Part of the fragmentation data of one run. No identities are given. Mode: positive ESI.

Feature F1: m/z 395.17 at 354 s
161.096 26
229.123 31
243.139 39
257.154 33
269.154 26
271.133 34
285.148 62
289.144 30
303.158 38
313.143 62
317.139 27
331.154 96
341.138 26
349.165 46
359.149 65
359.187 28
377.158 91
395.171 100

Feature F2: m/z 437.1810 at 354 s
107.086 24
161.096 23
173.096 24
215.107 22
285.149 25
309.148 26
313.143 23
327.159 37
345.170 30
355.154 47
355.192 27
359.150 25
373.165 55
383.144 27
391.179 30
401.153 40
419.168 61
437.181 100

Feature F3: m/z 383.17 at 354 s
119.086 31
145.101 32
175.112 32
185.132 31
217.122 31
231.138 37
245.153 32
255.139 37
259.133 37
273.149 66
283.133 38
291.159 37
301.143 87
319.153 100
329.138 50
337.166 40
347.149 74
365.159 89

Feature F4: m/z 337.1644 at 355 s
159.117 34
161.096 28
171.117 38
185.133 30
213.127 35
217.123 38
227.143 43
231.138 51
245.154 42
255.138 45
259.133 30
273.149 90
291.123 29
291.159 59
301.143 64
319.117 28
319.155 100
337.165 84

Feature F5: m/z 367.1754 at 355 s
157.102 31
203.107 31
215.108 34
229.123 37
243.138 45
257.154 47
275.128 32
275.163 33
285.148 69
289.143 32
303.123 41
303.159 100
313.143 42
321.170 48
331.154 82
349.128 33
349.165 93
367.176 70

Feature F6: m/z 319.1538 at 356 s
119.086 16
157.101 17
159.117 19
171.117 22
173.133 19
185.133 18
199.112 18
213.127 23
227.143 26
231.137 18
245.153 22
255.139 38
259.133 21
273.149 50
283.133 19
301.144 56
301.180 27
319.154 100

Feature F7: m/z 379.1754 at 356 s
107.086 21
227.143 25
255.138 32
269.154 38
273.149 30
287.164 27
297.148 44
301.143 25
315.123 21
315.159 73
319.156 24
325.144 21
333.133 22
333.170 41
343.155 61
361.127 29
361.166 79
379.175 100

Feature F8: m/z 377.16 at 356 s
183.117 12
239.142 14
243.138 13
267.138 18
269.154 12
271.133 15
285.149 24
295.132 13
303.159 11
313.143 30
313.180 19
331.154 32
331.192 11
341.138 17
341.176 18
359.149 41
359.187 23
377.159 100

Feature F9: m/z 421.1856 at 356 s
107.086 16
145.101 15
251.144 14
255.139 15
269.154 16
279.138 15
297.148 18
311.163 24
315.160 17
329.175 21
339.160 32
357.171 45
367.151 15
375.183 24
385.165 37
403.136 17
403.177 54
421.186 100

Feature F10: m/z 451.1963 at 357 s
89.060 82
95.049 43
119.086 44
121.101 42
133.086 63
145.102 44
147.081 46
173.096 49
281.154 59
323.164 42
327.160 41
341.176 60
369.170 74
387.181 100
405.197 51
415.172 68
433.190 79
447.350 56

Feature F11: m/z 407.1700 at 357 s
145.101 13
255.139 14
269.154 17
283.134 16
297.148 22
301.143 14
315.159 23
325.144 23
325.180 17
329.139 14
343.154 38
343.191 20
361.165 28
371.146 26
371.189 20
389.159 50
389.199 22
407.169 100

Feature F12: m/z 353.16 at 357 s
145.101 30
159.117 29
161.096 28
187.112 29
201.128 32
229.123 41
243.138 63
247.133 36
261.148 35
271.133 52
275.128 29
289.143 91
307.153 62
317.138 66
317.175 35
335.148 100
335.185 33
353.159 69

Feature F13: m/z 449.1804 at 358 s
89.060 13
135.080 13
157.101 13
325.143 13
339.159 14
343.154 16
357.170 14
367.153 22
367.195 16
385.162 28
385.209 15
403.174 20
413.150 17
413.198 13
431.163 30
431.213 14
447.348 18
449.179 100

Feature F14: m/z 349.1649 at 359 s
157.102 18
159.117 18
171.117 21
197.133 18
225.128 21
239.144 20
243.139 33
257.154 31
267.138 25
271.133 18
285.148 58
288.104 21
303.122 18
303.159 50
313.143 34
331.154 74
331.191 20
349.165 100

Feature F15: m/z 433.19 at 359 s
93.070 13
109.065 16
119.086 14
157.102 12
173.097 13
295.133 13
295.169 13
323.164 17
341.176 14
351.160 14
369.171 33
369.208 13
387.143 13
387.186 17
397.161 21
397.203 14
415.176 36
433.192 100

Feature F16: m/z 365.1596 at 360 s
107.086 24
157.102 27
171.117 29
185.133 26
227.144 26
241.122 34
255.138 37
273.149 41
283.133 37
283.169 27
301.143 77
301.180 31
319.154 63
329.139 46
329.175 37
347.149 78
347.187 40
365.159 100

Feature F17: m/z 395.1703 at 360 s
203.107 32
257.154 31
267.138 27
271.133 33
285.148 45
289.143 35
303.158 45
313.143 75
313.179 28
317.138 27
331.154 95
335.148 31
341.138 28
349.165 43
359.149 75
359.187 27
377.159 85
395.170 100

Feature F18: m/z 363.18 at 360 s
157.101 23
211.149 21
229.122 20
243.138 24
257.154 24
271.133 27
271.169 28
281.154 25
285.148 21
299.128 36
299.164 46
303.159 26
317.138 34
317.175 39
327.159 47
345.133 45
345.171 69
363.181 100

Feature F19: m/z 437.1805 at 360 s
109.065 23
119.086 22
123.080 22
133.101 21
145.101 20
299.128 21
313.143 22
327.159 22
345.171 25
355.154 39
355.192 22
373.165 39
383.143 23
391.177 30
401.155 44
401.199 22
419.164 51
437.180 100

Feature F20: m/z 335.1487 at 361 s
145.101 20
157.101 18
171.117 19
185.133 23
187.112 25
197.133 23
201.127 18
225.128 21
229.123 33
243.138 37
271.133 50
271.169 33
289.143 47
299.128 27
299.164 25
317.138 56
317.175 35
335.148 100

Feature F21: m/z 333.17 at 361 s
157.101 22
171.117 22
185.133 23
213.128 21
223.148 20
227.108 19
227.143 25
241.123 23
245.153 22
255.138 22
269.154 41
273.149 24
287.128 30
287.164 50
297.148 33
315.122 29
315.159 74
333.169 100

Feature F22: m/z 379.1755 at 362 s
157.101 22
171.117 26
227.143 28
255.138 36
269.154 50
273.148 30
287.164 30
297.148 49
301.143 22
315.159 83
319.154 26
325.143 21
333.132 24
333.170 53
343.155 58
361.127 23
361.165 92
379.175 100

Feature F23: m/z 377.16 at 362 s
157.102 10
225.128 11
239.143 10
257.154 11
267.138 15
269.154 10
271.133 11
285.149 18
295.132 10
313.143 29
313.180 16
317.139 10
331.154 27
341.138 15
341.176 18
359.149 38
359.188 23
377.158 100

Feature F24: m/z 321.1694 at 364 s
145.101 22
157.101 22
159.117 22
171.117 24
173.096 20
187.112 20
215.143 25
229.123 26
243.138 27
257.118 26
257.154 50
261.149 28
275.128 28
275.164 41
285.148 29
303.122 30
303.159 63
321.170 100

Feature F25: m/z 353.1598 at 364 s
159.117 35
173.096 31
187.112 33
201.128 37
229.122 38
243.139 53
247.133 38
261.148 49
271.133 57
275.128 37
289.143 100
293.138 42
307.154 49
317.139 53
317.175 37
335.149 100
335.185 39
353.158 78

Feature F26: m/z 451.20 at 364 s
83.049 34
95.086 28
109.065 37
119.086 35
133.101 32
161.096 31
175.112 29
225.128 29
281.152 30
323.164 45
341.175 36
369.170 61
387.182 74
397.166 29
415.174 54
433.189 57
447.347 34
451.204 100

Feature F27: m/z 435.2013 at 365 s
107.086 34
119.086 41
135.080 36
279.137 33
325.143 32
325.181 38
339.160 40
343.191 33
353.176 58
371.145 38
371.188 72
381.171 41
389.153 42
389.198 32
399.183 70
417.153 70
417.200 82
435.207 100

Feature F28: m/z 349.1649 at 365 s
157.101 18
159.117 17
171.117 22
201.128 17
225.129 16
229.122 17
239.143 19
243.138 31
257.154 35
267.138 17
271.133 19
285.148 52
303.159 55
313.143 38
313.180 16
331.154 67
331.191 21
349.164 100

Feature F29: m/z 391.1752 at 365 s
107.086 11
149.024 100
157.101 10
167.034 13
171.117 10
239.143 12
281.154 16
285.148 13
299.164 15
309.148 14
313.144 11
327.159 29
345.171 24
355.154 18
355.189 11
373.127 12
373.165 35
391.175 80

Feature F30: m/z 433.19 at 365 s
95.049 9
107.086 10
119.086 11
133.101 9
161.096 9
185.096 9
309.148 10
323.164 15
327.159 9
341.176 13
351.159 11
355.155 9
369.168 25
387.178 15
397.159 19
397.203 11
415.174 25
433.192 100

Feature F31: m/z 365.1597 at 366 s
159.117 20
171.117 22
213.127 21
241.123 23
255.138 23
259.133 22
273.149 33
283.133 25
283.169 21
287.128 18
301.143 51
301.179 26
319.154 39
329.138 36
329.175 32
347.149 58
347.187 33
365.159 100

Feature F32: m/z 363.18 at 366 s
157.102 19
171.117 30
203.126 26
217.122 21
257.153 27
271.133 22
271.170 26
281.153 24
285.148 20
299.127 31
299.164 54
303.159 45
317.138 30
317.175 39
327.159 40
345.133 38
345.171 55
363.182 100

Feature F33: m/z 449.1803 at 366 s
119.086 17
135.081 13
159.117 15
177.091 12
297.149 14
325.143 15
325.180 13
367.154 14
367.192 19
385.161 31
385.203 13
403.169 23
413.159 16
413.205 18
431.161 33
431.215 14
447.349 16
449.178 100

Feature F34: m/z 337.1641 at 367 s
133.101 21
145.101 22
159.117 26
171.117 24
175.112 22
185.132 31
217.122 25
227.143 27
231.138 38
245.154 46
255.138 37
259.133 27
273.149 74
291.159 47
301.143 57
319.117 21
319.154 84
337.165 100

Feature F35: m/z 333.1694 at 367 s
157.101 13
171.117 13
187.112 11
191.107 12
199.148 12
213.128 12
227.142 19
241.123 14
241.159 13
243.138 18
269.154 39
273.148 11
287.128 14
287.164 54
297.148 20
315.123 18
315.158 100
333.170 67

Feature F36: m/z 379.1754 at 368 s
119.086 21
159.117 18
227.143 20
241.123 21
255.139 22
269.154 34
273.149 21
287.164 26
297.148 33
301.143 21
315.123 19
315.159 67
319.154 21
325.144 21
333.170 43
343.155 53
361.165 80
379.175 100

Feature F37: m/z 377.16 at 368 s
129.055 11
225.128 12
243.138 11
267.138 17
271.136 12
285.148 16
295.132 13
295.169 14
313.143 32
313.179 15
315.158 11
331.154 31
331.191 11
341.138 16
341.176 16
359.149 40
359.186 23
377.159 100

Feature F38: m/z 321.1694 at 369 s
133.101 21
145.102 22
157.101 24
173.097 25
173.133 25
187.112 23
215.143 31
229.123 35
243.138 26
257.117 25
257.154 52
261.148 24
275.128 33
275.164 41
285.149 36
303.122 31
303.159 76
321.170 100

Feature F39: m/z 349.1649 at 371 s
157.101 19
159.117 16
173.096 15
187.112 17
197.133 15
229.122 18
239.144 18
243.138 27
257.154 31
267.138 19
285.148 51
285.185 16
289.144 20
303.159 52
313.143 31
313.180 16
331.154 68
349.165 100

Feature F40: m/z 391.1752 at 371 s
149.024 100
183.117 8
215.106 8
239.144 8
267.137 9
281.153 13
285.148 10
299.164 13
309.148 12
313.142 8
327.159 28
331.154 8
345.170 20
355.154 22
355.192 10
373.126 9
373.165 37
391.174 87

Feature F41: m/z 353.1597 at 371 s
107.086 29
159.117 28
187.112 43
201.127 32
205.123 31
229.123 42
243.138 59
245.154 29
247.133 31
261.148 47
271.132 50
289.143 100
307.153 69
317.139 62
317.174 36
335.149 94
335.185 39
353.161 68

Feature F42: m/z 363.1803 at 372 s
171.117 18
215.107 19
243.138 19
253.158 22
257.154 23
271.133 22
271.169 49
281.153 25
285.148 20
289.179 23
299.128 23
299.164 64
317.139 25
317.175 49
327.159 47
345.133 31
345.171 67
363.181 100

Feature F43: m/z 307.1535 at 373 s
119.086 25
145.101 23
157.102 20
159.117 28
171.117 20
173.133 37
187.112 24
201.128 29
215.107 22
215.143 29
229.122 26
243.138 49
261.148 55
271.133 27
271.168 21
289.143 82
289.180 30
307.154 100

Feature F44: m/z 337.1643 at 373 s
133.101 25
145.102 24
159.117 26
161.096 23
171.117 30
185.133 30
213.127 24
227.143 36
231.138 39
245.154 39
255.138 51
259.133 37
273.148 80
283.133 24
291.159 60
301.143 69
319.154 100
337.164 88

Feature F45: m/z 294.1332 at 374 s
97.065 5
105.070 8
119.086 9
159.117 7
187.112 7
188.071 9
202.122 5
205.122 10
215.107 8
216.102 6
230.118 10
231.102 9
243.089 7
248.128 27
258.112 47
276.123 100
276.160 5
294.134 86

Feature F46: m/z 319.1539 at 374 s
145.101 15
157.102 15
159.117 15
171.117 20
185.132 17
209.133 13
213.128 21
227.143 20
241.122 13
245.154 15
255.138 31
259.132 21
273.149 40
273.184 14
283.134 13
301.143 51
301.180 22
319.154 100

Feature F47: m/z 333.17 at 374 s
157.101 20
185.133 20
199.148 21
227.143 25
241.123 19
241.159 26
255.138 20
259.169 21
269.118 19
269.154 45
273.148 21
287.128 21
287.164 44
297.148 27
301.899 18
315.122 30
315.159 71
333.170 100

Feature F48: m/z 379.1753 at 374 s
157.101 18
159.117 17
171.117 20
187.112 17
227.143 21
241.123 16
243.138 16
255.137 25
269.154 32
273.148 27
287.164 26
297.148 38
315.159 69
333.170 33
343.155 44
361.126 17
361.165 65
379.175 100

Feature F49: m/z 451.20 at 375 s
81.070 21
107.086 26
121.101 25
133.101 24
135.081 24
173.097 21
187.112 28
323.165 28
327.158 27
341.176 33
351.158 22
369.169 29
387.180 46
397.165 26
415.171 49
433.186 48
447.346 37
451.198 100

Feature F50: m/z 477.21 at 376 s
93.070 57
95.049 61
107.086 56
109.065 62
121.101 57
123.080 52
149.096 58
157.101 64
163.075 52
187.112 59
349.181 58
353.174 52
377.174 61
395.186 72
413.197 80
441.191 75
447.348 57
459.207 100

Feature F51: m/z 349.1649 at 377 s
157.102 17
171.117 20
197.133 16
211.148 16
229.122 17
239.144 17
243.138 24
257.154 32
267.138 19
271.133 19
285.148 55
285.184 20
303.159 55
313.143 28
313.180 17
331.154 67
331.191 18
349.164 100

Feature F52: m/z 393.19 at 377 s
107.086 31
119.086 31
171.117 30
283.133 36
283.169 44
301.143 39
301.179 34
311.164 57
329.138 54
329.175 80
339.159 34
347.149 54
347.187 36
357.132 33
357.171 71
375.143 65
375.181 75
393.191 100

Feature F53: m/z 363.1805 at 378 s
133.101 19
171.117 21
185.133 19
239.144 21
243.138 21
257.153 22
271.134 24
271.169 33
281.154 35
299.128 22
299.163 81
303.160 24
317.138 24
317.175 54
327.159 51
345.133 32
345.170 81
363.179 100

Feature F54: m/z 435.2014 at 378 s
107.085 45
119.086 50
133.101 49
157.102 42
161.096 44
173.096 41
311.164 45
325.180 46
343.155 42
353.175 71
371.147 40
371.187 94
381.168 45
389.153 51
389.202 47
399.182 88
417.151 61
417.196 100

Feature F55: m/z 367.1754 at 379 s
107.086 35
119.086 34
145.101 43
173.096 36
201.128 35
229.123 41
243.139 51
257.154 59
275.161 35
285.148 75
289.143 32
303.159 100
307.153 42
321.170 66
331.154 95
349.128 35
349.165 95
367.175 55

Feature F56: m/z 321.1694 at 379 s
145.101 18
147.117 17
157.101 18
171.117 19
173.133 21
215.107 19
215.143 21
229.123 21
229.159 20
243.138 19
257.154 45
261.148 38
275.129 24
275.164 41
285.148 41
303.123 24
303.159 71
321.170 100

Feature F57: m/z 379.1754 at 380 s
213.128 6
217.122 5
227.144 5
241.124 6
255.138 7
269.154 10
271.170 5
273.149 7
287.164 8
297.149 12
301.143 6
315.159 20
319.154 6
333.170 14
343.155 15
343.192 6
361.165 24
379.175 100

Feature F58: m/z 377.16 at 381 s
173.096 11
229.123 11
267.138 14
271.133 13
271.168 13
285.149 20
295.132 13
295.169 12
313.143 31
313.179 16
315.158 11
331.154 43
331.191 14
341.141 14
341.176 16
359.149 42
359.187 22
377.158 100

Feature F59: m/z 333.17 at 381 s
157.102 18
171.117 19
185.133 16
187.112 16
199.112 16
227.143 21
241.124 18
241.159 21
245.154 15
269.118 16
269.154 43
273.149 18
287.128 16
287.164 50
297.148 26
315.121 24
315.159 61
333.170 100

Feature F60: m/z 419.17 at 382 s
107.085 7
171.116 7
281.151 7
295.131 6
295.167 8
309.146 8
309.183 8
311.162 7
327.157 8
337.177 9
355.154 12
355.191 14
373.160 11
373.200 7
383.183 16
401.148 17
401.202 17
419.165 100

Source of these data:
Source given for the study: environmental samples
Mass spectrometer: Q Exactive
Run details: latitude and longitude as deposited: 34.85 N, 121.44 W; method: C18 reverse phase, positive ESI, Q Exactive; material: seawater dissolved organic matter; extract: PPL solid-phase extraction, methanol elution
Study: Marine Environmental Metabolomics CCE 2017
